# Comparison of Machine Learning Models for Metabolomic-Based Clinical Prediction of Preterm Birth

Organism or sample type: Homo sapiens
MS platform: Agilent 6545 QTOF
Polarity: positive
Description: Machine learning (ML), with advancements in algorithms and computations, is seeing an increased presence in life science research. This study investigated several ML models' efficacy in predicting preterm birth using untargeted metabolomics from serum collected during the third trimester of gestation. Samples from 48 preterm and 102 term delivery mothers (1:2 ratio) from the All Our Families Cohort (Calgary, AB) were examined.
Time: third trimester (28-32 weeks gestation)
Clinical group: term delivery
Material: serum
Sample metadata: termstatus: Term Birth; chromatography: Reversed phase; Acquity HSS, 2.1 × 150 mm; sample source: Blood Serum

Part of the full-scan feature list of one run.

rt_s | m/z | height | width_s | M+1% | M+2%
44 | 74.032 | 5.8e2 | 3 | - | -
45 | 73.532 | 2.6e3 | 3 | - | -
45 | 91.014 | 2.5e3 | 4 | - | -
45 | 168.025 | 1.2e3 | 3 | - | -
45 | 126.999 | 1.7e3 | 3 | - | -
45 | 157.083 | 1.3e3 | 31 | - | -
45 | 66.018 | 1.1e3 | 3 | - | -
45 | 82.014 | 7.8e2 | 3 | - | -
45 | 224.126 | 5.8e2 | 2 | - | -
45 | 68.982 | 1.5e3 | 4 | - | -
45 | 223.988 | 6.7e2 | 4 | - | -
46 | 130.086 | 4.1e3 | 2 | - | -
46 | 295.149 | 1.3e3 | 2 | - | -
46 | 133.097 | 1.0e3 | 2 | - | -
46 | 146.081 | 9.9e2 | 2 | - | -
46 | 116.071 | 9.7e2 | 2 | - | -
46 | 291.154 | 9.0e2 | 2 | - | -
46 | 140.068 | 4.6e3 | 3 | - | -
46 | 310.185 | 6.8e2 | 2 | - | -
47 | 331.146 | 1.7e3 | 3 | - | -
47 | 220.934 | 7.9e2 | 2 | - | -
47 | 272.943 | 1.6e3 | 2 | - | -
47 | 169.095 | 1.5e3 | 4 | - | -
47 | 204.957 | 1.0e3 | 2 | - | -
47 | 288.921 | 8.8e2 | 3 | - | -
47 | 408.917 | 6.3e2 | 2 | - | -
47 | 189.160 | 3.1e3 | 4 | 14 | -
47 | 156.077 | 2.1e3 | 4 | - | -
48 | 340.930 | 7.3e2 | 2 | - | -
48 | 170.092 | 5.8e2 | 4 | - | -
48 | 287.069 | 6.8e2 | 3 | - | -
49 | 353.127 | 1.1e3 | 4 | - | -
49 | 200.040 | 1.0e3 | 2 | - | -
49 | 327.050 | 2.5e3 | 3 | - | -
49 | 259.063 | 1.1e3 | 3 | - | -
49 | 177.060 | 9.4e2 | 3 | - | -
49 | 804.841 | 7.4e2 | 2 | - | -
49 | 427.151 | 5.8e2 | 1 | - | -
49 | 242.924 | 4.0e3 | 3 | - | -
49 | 906.823 | 3.3e3 | 2 | 9 | -
49 | 974.810 | 2.1e3 | 2 | - | -
49 | 668.867 | 1.2e3 | 2 | - | -
49 | 736.855 | 1.2e3 | 2 | - | -
49 | 446.886 | 9.4e2 | 3 | - | -
49 | 872.828 | 7.9e2 | 2 | - | -
49 | 212.040 | 7.2e2 | 5 | - | -
49 | 310.911 | 6.8e2 | 3 | - | -
50 | 448.177 | 2.7e3 | 1 | - | -
50 | 454.201 | 1.1e3 | 1 | - | -
50 | 378.898 | 9.9e2 | 3 | - | -
50 | 600.879 | 9.8e2 | 2 | - | -
50 | 514.872 | 5.8e2 | 3 | - | -
50 | 221.018 | 3.0e3 | 4 | - | -
50 | 484.052 | 2.6e3 | 3 | - | -
50 | 420.883 | 3.3e3 | 2 | - | -
50 | 488.870 | 2.5e3 | 1 | - | -
50 | 556.857 | 2.5e3 | 1 | - | -
50 | 624.845 | 2.1e3 | 1 | - | -
50 | 692.832 | 1.7e3 | 1 | - | -
50 | 422.880 | 1.0e3 | 1 | - | -
50 | 552.039 | 8.1e2 | 2 | - | -
51 | 352.896 | 3.4e3 | 2 | - | -
51 | 284.909 | 1.2e3 | 2 | - | -
51 | 354.893 | 1.0e3 | 1 | - | -
51 | 232.896 | 7.6e2 | 2 | - | -
51 | 218.919 | 4.3e3 | 2 | - | -
51 | 410.854 | 1.3e3 | 2 | - | -
51 | 478.841 | 9.1e2 | 1 | - | -
51 | 342.867 | 8.7e2 | 2 | - | -
51 | 412.851 | 8.5e2 | 2 | - | -
51 | 274.880 | 8.2e2 | 3 | - | -
51 | 400.825 | 6.5e2 | 2 | - | -
51 | 402.822 | 6.3e2 | 2 | - | -
51 | 276.877 | 5.9e2 | 2 | - | -
51 | 344.864 | 5.9e2 | 2 | - | -
51 | 406.036 | 5.7e2 | 3 | - | -
52 | 364.052 | 8.1e2 | 3 | - | -
52 | 605.180 | 3.3e3 | 3 | - | -
52 | 206.893 | 2.0e3 | 3 | - | -
52 | 539.197 | 5.7e2 | 3 | - | -
52 | 391.120 | 6.5e2 | 2 | - | -
53 | 208.891 | 1.1e3 | 3 | - | -
53 | 317.157 | 6.2e2 | 2 | - | -
53 | 266.849 | 6.9e2 | 3 | - | -
53 | 264.852 | 6.1e2 | 3 | - | -
54 | 383.114 | 2.1e3 | 7 | - | -
54 | 227.124 | 2.4e3 | 2 | - | -
54 | 193.155 | 1.1e3 | 1 | - | -
54 | 432.691 | 9.3e2 | 3 | - | -
54 | 316.775 | 8.0e2 | 4 | - | -
54 | 129.102 | 7.7e2 | 3 | - | -
54 | 312.781 | 7.1e2 | 3 | - | -
54 | 370.739 | 6.0e2 | 3 | - | -
54 | 490.650 | 5.7e2 | 3 | - | -
55 | 256.820 | 2.8e3 | 4 | - | -
55 | 254.823 | 2.2e3 | 4 | - | -
55 | 314.778 | 1.3e3 | 3 | - | -
55 | 430.695 | 9.6e2 | 3 | - | -
55 | 156.042 | 8.7e2 | 4 | - | -
55 | 152.022 | 6.5e2 | 3 | - | -
55 | 372.736 | 1.2e3 | 4 | - | -
55 | 154.058 | 8.3e2 | 7 | - | -
55 | 96.922 | 6.9e2 | 7 | - | -
55 | 374.733 | 9.2e2 | 3 | - | -
55 | 376.927 | 6.5e2 | 6 | - | -
56 | 80.947 | 3.4e3 | 6 | - | -
56 | 138.053 | 2.7e3 | 10 | - | -
56 | 198.862 | 1.7e3 | 5 | - | -
56 | 196.864 | 1.6e3 | 4 | - | -
56 | 258.817 | 1.3e3 | 4 | - | -
56 | 279.141 | 1.2e3 | 3 | - | -
56 | 82.945 | 1.1e3 | 5 | - | -
56 | 172.995 | 6.3e2 | 2 | - | -
56 | 152.068 | 4.1e3 | 10 | 7 | -
56 | 305.206 | 2.5e3 | 5 | 14 | -
56 | 318.968 | 9.0e2 | 7 | - | -
56 | 261.011 | 8.6e2 | 7 | - | -
56 | 160.034 | 8.5e2 | 7 | - | -
56 | 283.162 | 6.2e2 | 4 | - | -
56 | 423.184 | 6.0e2 | 3 | - | -
56 | 275.170 | 3.2e3 | 7 | 11 | -
56 | 378.923 | 6.7e2 | 6 | - | -
57 | 228.170 | 1.6e3 | 3 | - | -
57 | 191.040 | 1.1e3 | 8 | - | -
57 | 277.211 | 3.8e3 | 3 | 15 | -
57 | 100.112 | 2.1e3 | 9 | - | -
57 | 332.166 | 2.0e3 | 3 | 17 | -
57 | 204.056 | 1.3e3 | 11 | - | -
57 | 396.007 | 9.9e2 | 7 | - | -
57 | 398.004 | 7.4e2 | 6 | - | -
57 | 214.141 | 3.3e3 | 3 | - | -
57 | 162.050 | 1.4e3 | 4 | - | -
57 | 376.156 | 1.2e3 | 4 | - | -
57 | 291.190 | 1.2e3 | 3 | - | -
57 | 176.127 | 1.2e3 | 7 | - | -
57 | 143.118 | 6.9e2 | 4 | - | -
58 | 302.121 | 2.3e3 | 7 | - | -
58 | 342.212 | 1.8e3 | 4 | 20 | -
58 | 169.058 | 1.5e3 | 9 | - | -
58 | 261.180 | 1.1e3 | 6 | - | -
58 | 123.091 | 7.4e2 | 6 | - | -
58 | 215.139 | 7.1e2 | 9 | - | -
58 | 215.174 | 7.0e2 | 5 | - | -
58 | 270.957 | 6.7e2 | 4 | - | -
58 | 208.153 | 6.6e2 | 5 | - | -
58 | 241.154 | 1.6e3 | 8 | - | -
58 | 276.216 | 7.5e2 | 5 | - | -
58 | 320.965 | 6.0e2 | 6 | - | -
58 | 257.160 | 2.4e3 | 7 | - | -
58 | 180.101 | 1.8e3 | 7 | 16 | -
58 | 158.153 | 1.1e3 | 7 | - | -
58 | 208.094 | 9.4e2 | 8 | - | -
58 | 154.084 | 7.2e2 | 10 | - | -
59 | 158.117 | 1.8e3 | 7 | - | -
59 | 164.117 | 9.2e2 | 9 | - | -
59 | 262.065 | 6.0e2 | 6 | - | -
59 | 254.100 | 6.6e2 | 9 | - | -
60 | 174.013 | 8.1e2 | 4 | - | -
60 | 213.123 | 6.8e2 | 6 | - | -
60 | 282.094 | 2.0e3 | 8 | - | -
60 | 242.100 | 8.3e2 | 7 | - | -
60 | 119.089 | 3.6e3 | 11 | - | -
60 | 133.079 | 1.1e3 | 10 | - | -
60 | 282.117 | 7.2e2 | 8 | - | -
60 | 165.056 | 6.0e2 | 6 | - | -
61 | 148.060 | 6.0e2 | 15 | - | -
61 | 172.040 | 5.9e2 | 7 | - | -
61 | 147.076 | 2.5e3 | 13 | - | -
61 | 224.089 | 8.8e2 | 8 | - | -
61 | 291.104 | 8.5e2 | 8 | - | -
61 | 136.075 | 8.2e2 | 8 | - | -
61 | 133.031 | 7.8e2 | 9 | - | -
61 | 176.102 | 6.4e2 | 5 | - | -
61 | 159.027 | 5.9e2 | 9 | - | -
61 | 214.070 | 3.1e3 | 9 | - | -
61 | 169.035 | 2.4e3 | 9 | - | -
61 | 168.063 | 2.0e3 | 9 | - | -
61 | 208.069 | 1.8e3 | 9 | - | -
61 | 188.128 | 1.6e3 | 9 | - | -
61 | 120.065 | 1.3e3 | 12 | - | -
61 | 320.156 | 7.0e2 | 9 | - | -
61 | 152.031 | 7.0e2 | 10 | - | -
61 | 261.018 | 6.9e2 | 1 | - | -
61 | 90.054 | 6.7e2 | 14 | - | -
61 | 174.113 | 6.3e2 | 6 | - | -
61 | 225.123 | 6.2e2 | 7 | - | -
61 | 209.090 | 5.9e2 | 8 | - | -
61 | 234.097 | 5.9e2 | 11 | - | -
61 | 223.082 | 5.7e2 | 11 | - | -
62 | 146.081 | 1.7e3 | 10 | - | -
62 | 198.074 | 1.2e3 | 9 | - | -
62 | 204.123 | 9.0e2 | 10 | - | -
62 | 216.097 | 8.9e2 | 8 | - | -
62 | 219.083 | 7.0e2 | 9 | - | -
62 | 299.195 | 6.0e2 | 9 | - | -
62 | 108.044 | 5.7e2 | 10 | - | -
62 | 260.112 | 3.4e3 | 10 | - | -
62 | 186.112 | 2.5e3 | 8 | - | -
62 | 231.083 | 1.4e3 | 11 | - | -
62 | 210.073 | 6.9e2 | 11 | - | -
62 | 142.047 | 6.6e2 | 10 | - | -
62 | 156.063 | 6.6e2 | 8 | - | -
62 | 210.112 | 6.1e2 | 9 | - | -
62 | 246.133 | 5.7e2 | 11 | - | -
62 | 316.135 | 5.7e2 | 8 | - | -
62 | 150.058 | 3.4e3 | 9 | - | -
62 | 232.118 | 1.8e3 | 9 | 20 | -
62 | 188.092 | 1.8e3 | 11 | - | -
62 | 126.055 | 1.2e3 | 13 | - | -
62 | 187.108 | 9.6e2 | 9 | - | -
62 | 172.096 | 9.2e2 | 9 | - | -
62 | 228.084 | 8.8e2 | 11 | - | -
62 | 229.119 | 8.4e2 | 8 | - | -
62 | 110.071 | 6.7e2 | 10 | - | -
63 | 148.096 | 3.2e3 | 12 | - | -
63 | 240.083 | 2.1e3 | 8 | - | -
63 | 262.127 | 2.0e3 | 9 | - | -
63 | 202.107 | 1.9e3 | 7 | 18 | -
63 | 190.107 | 1.5e3 | 7 | - | -
63 | 213.036 | 7.5e2 | 8 | - | -
63 | 212.089 | 6.5e2 | 11 | - | -
63 | 206.102 | 6.1e2 | 12 | - | -
63 | 220.117 | 2.4e3 | 9 | - | -
63 | 192.086 | 1.8e3 | 11 | - | -
63 | 289.088 | 1.0e3 | 10 | - | -
63 | 217.117 | 9.5e2 | 7 | - | -
63 | 127.047 | 1.5e3 | 10 | - | -
64 | 128.070 | 1.4e3 | 10 | - | -
64 | 115.069 | 1.2e3 | 10 | - | -
64 | 217.068 | 7.9e2 | 12 | - | -
64 | 178.107 | 5.8e2 | 12 | - | -
65 | 294.153 | 2.1e3 | 11 | 15 | -
65 | 133.105 | 1.5e3 | 9 | - | -
65 | 200.090 | 6.1e2 | 13 | - | -
65 | 104.070 | 5.7e2 | 11 | - | -
65 | 234.066 | 1.2e3 | 19 | - | -
65 | 86.096 | 3.2e3 | 9 | - | -
65 | 175.048 | 1.0e3 | 10 | - | -
65 | 70.065 | 9.6e2 | 10 | - | -
65 | 102.055 | 6.0e2 | 12 | - | -
66 | 276.143 | 9.9e2 | 9 | - | -
67 | 154.047 | 2.1e3 | 8 | - | -
68 | 153.065 | 1.0e3 | 10 | - | -
68 | 229.067 | 3.5e3 | 9 | - | -
68 | 100.075 | 6.2e2 | 10 | - | -
68 | 215.052 | 2.3e3 | 8 | - | -
69 | 223.049 | 1.1e3 | 10 | - | -
69 | 89.071 | 1.1e3 | 6 | - | -
69 | 90.091 | 9.0e2 | 16 | - | -
69 | 202.059 | 7.8e2 | 9 | - | -
69 | 98.984 | 7.4e2 | 9 | - | -
70 | 182.950 | 8.8e2 | 9 | - | -
70 | 172.956 | 6.8e2 | 8 | - | -
70 | 131.929 | 1.4e3 | 9 | - | -
70 | 249.107 | 7.6e2 | 16 | - | -
71 | 112.530 | 3.2e3 | 7 | - | -
71 | 104.039 | 1.2e3 | 7 | - | -
71 | 114.024 | 1.2e3 | 7 | - | -
71 | 156.036 | 1.7e3 | 8 | - | -
71 | 81.009 | 9.0e2 | 6 | - | -
72 | 103.022 | 2.5e3 | 7 | - | -
72 | 238.013 | 2.3e3 | 7 | - | -
72 | 94.504 | 1.2e3 | 7 | - | -
72 | 194.556 | 6.9e2 | 7 | - | -
72 | 113.963 | 2.6e3 | 7 | - | -
72 | 209.060 | 2.3e3 | 8 | - | -
72 | 120.014 | 7.2e2 | 8 | - | -
72 | 286.043 | 1.1e3 | 6 | - | -
72 | 112.990 | 9.8e2 | 7 | - | -
72 | 113.031 | 9.7e2 | 10 | - | -
73 | 193.997 | 1.3e3 | 6 | - | -
73 | 85.498 | 6.5e2 | 7 | - | -
73 | 72.937 | 1.4e3 | 6 | - | -
73 | 131.001 | 1.8e3 | 7 | - | -
73 | 188.000 | 1.3e3 | 7 | - | -
73 | 136.048 | 1.0e3 | 3 | - | -
73 | 88.932 | 6.2e2 | 5 | - | -
73 | 147.030 | 5.8e2 | 6 | - | -
74 | 192.979 | 3.2e3 | 5 | - | -
74 | 270.107 | 9.0e2 | 6 | - | -
74 | 137.019 | 8.9e2 | 5 | - | -
74 | 191.971 | 8.1e2 | 4 | - | -
74 | 89.507 | 1.3e3 | 5 | - | -
74 | 68.994 | 1.1e3 | 5 | - | -
74 | 66.004 | 1.4e3 | 6 | - | -
74 | 86.517 | 1.2e3 | 5 | - | -
74 | 132.003 | 7.4e2 | 5 | - | -
75 | 313.079 | 1.3e3 | 2 | - | -
75 | 196.042 | 8.3e2 | 2 | - | -
75 | 208.094 | 7.4e2 | 4 | - | -
75 | 162.050 | 7.2e2 | 4 | - | -
75 | 221.032 | 2.3e3 | 8 | - | -
75 | 219.083 | 1.6e3 | 7 | - | -
75 | 208.068 | 1.0e3 | 4 | - | -
75 | 214.141 | 8.5e2 | 5 | - | -
75 | 248.079 | 7.0e2 | 3 | - | -
76 | 205.067 | 3.5e3 | 4 | - | -
76 | 152.031 | 2.0e3 | 3 | - | -
76 | 240.083 | 1.4e3 | 4 | - | -
76 | 102.055 | 1.4e3 | 4 | - | -
76 | 229.118 | 1.4e3 | 3 | - | -
76 | 157.046 | 1.3e3 | 4 | - | -
76 | 299.028 | 1.1e3 | 5 | - | -
76 | 194.619 | 1.1e3 | 3 | - | -
76 | 263.109 | 8.9e2 | 4 | - | -
76 | 184.058 | 8.4e2 | 8 | - | -
76 | 230.063 | 8.4e2 | 4 | - | -
76 | 140.031 | 8.3e2 | 5 | - | -
76 | 293.242 | 7.7e2 | 3 | - | -
76 | 251.174 | 7.6e2 | 5 | - | -
76 | 156.063 | 6.6e2 | 7 | - | -
76 | 225.122 | 6.6e2 | 6 | - | -
76 | 98.096 | 6.4e2 | 3 | - | -
76 | 394.071 | 5.9e2 | 3 | - | -
76 | 204.063 | 4.2e3 | 3 | - | -
76 | 216.097 | 2.9e3 | 3 | - | -
76 | 299.195 | 2.8e3 | 3 | 15 | -
76 | 217.067 | 2.6e3 | 8 | - | -
76 | 176.091 | 2.4e3 | 3 | - | -
76 | 187.108 | 2.4e3 | 3 | - | -
76 | 284.169 | 2.2e3 | 2 | - | -
76 | 227.138 | 1.9e3 | 3 | - | -
76 | 242.100 | 1.9e3 | 4 | - | -
76 | 158.117 | 1.9e3 | 4 | - | -
76 | 147.077 | 1.8e3 | 4 | - | -
76 | 204.123 | 1.8e3 | 9 | - | -
76 | 293.169 | 1.8e3 | 3 | - | -
76 | 219.099 | 1.7e3 | 3 | - | -
76 | 244.121 | 1.7e3 | 3 | - | -
76 | 388.228 | 1.6e3 | 3 | - | -
76 | 217.097 | 1.3e3 | 4 | - | -
76 | 200.124 | 1.2e3 | 4 | - | -
76 | 160.097 | 1.2e3 | 5 | - | -
76 | 191.021 | 1.1e3 | 5 | - | -
76 | 174.991 | 1.1e3 | 7 | - | -
76 | 139.050 | 1.1e3 | 4 | - | -
76 | 330.201 | 9.5e2 | 2 | - | -
76 | 366.113 | 9.3e2 | 3 | - | -
76 | 206.102 | 9.2e2 | 3 | - | -
76 | 297.179 | 8.8e2 | 3 | - | -
76 | 247.129 | 8.5e2 | 2 | - | -
76 | 203.139 | 8.4e2 | 4 | - | -
76 | 309.165 | 8.4e2 | 3 | - | -
76 | 170.081 | 8.4e2 | 3 | - | -
76 | 267.057 | 8.1e2 | 3 | - | -
76 | 386.200 | 7.4e2 | 2 | - | -
76 | 236.112 | 6.9e2 | 4 | - | -
76 | 224.062 | 6.2e2 | 4 | - | -
76 | 298.176 | 6.2e2 | 3 | - | -
76 | 184.107 | 6.2e2 | 3 | - | -
76 | 285.178 | 6.1e2 | 3 | - | -
76 | 223.106 | 6.1e2 | 4 | - | -
76 | 348.164 | 5.9e2 | 2 | - | -
76 | 337.146 | 5.8e2 | 5 | - | -
76 | 305.082 | 5.8e2 | 3 | - | -
76 | 245.150 | 5.8e2 | 4 | - | -
76 | 339.138 | 5.7e2 | 3 | - | -
76 | 174.113 | 4.4e3 | 4 | - | -
76 | 128.070 | 3.9e3 | 3 | - | -
76 | 104.052 | 3.6e3 | 4 | - | -
76 | 148.096 | 3.2e3 | 3 | - | -
76 | 312.110 | 3.0e3 | 3 | 14 | -
76 | 208.153 | 2.5e3 | 3 | - | -
76 | 259.128 | 2.5e3 | 3 | - | -
76 | 234.097 | 2.4e3 | 3 | - | -
76 | 172.096 | 2.4e3 | 3 | - | -
76 | 153.065 | 2.3e3 | 5 | - | -
76 | 216.122 | 2.2e3 | 3 | - | -
76 | 318.118 | 2.1e3 | 2 | 20 | -
76 | 241.154 | 1.8e3 | 6 | - | -
76 | 315.190 | 1.8e3 | 3 | 29 | -
76 | 246.097 | 1.7e3 | 3 | - | -
76 | 326.122 | 1.6e3 | 3 | 23 | -
76 | 246.133 | 1.3e3 | 3 | - | -
76 | 228.122 | 1.2e3 | 3 | - | -
76 | 103.054 | 1.1e3 | 3 | - | -
76 | 143.032 | 1.1e3 | 7 | - | -
76 | 318.078 | 1.1e3 | 3 | - | -
76 | 114.054 | 1.1e3 | 4 | - | -
76 | 254.122 | 1.1e3 | 3 | - | -
76 | 357.164 | 9.6e2 | 2 | - | -
76 | 201.123 | 9.5e2 | 3 | - | -
76 | 224.089 | 9.5e2 | 4 | - | -
76 | 233.117 | 9.4e2 | 3 | - | -
76 | 126.066 | 9.2e2 | 3 | - | -
76 | 56.049 | 9.0e2 | 3 | - | -
76 | 209.089 | 8.3e2 | 7 | - | -
76 | 247.078 | 8.2e2 | 8 | - | -
76 | 155.081 | 7.9e2 | 4 | - | -
76 | 174.077 | 7.8e2 | 5 | - | -
76 | 245.115 | 7.5e2 | 2 | - | -
76 | 171.148 | 7.3e2 | 3 | - | -
76 | 84.044 | 7.2e2 | 3 | - | -
76 | 363.153 | 7.2e2 | 2 | - | -
76 | 275.122 | 7.2e2 | 4 | - | -
76 | 227.102 | 7.0e2 | 4 | - | -
76 | 171.112 | 6.8e2 | 4 | - | -
76 | 196.096 | 6.7e2 | 5 | - | -
76 | 450.194 | 6.5e2 | 2 | - | -
76 | 224.147 | 6.5e2 | 2 | - | -
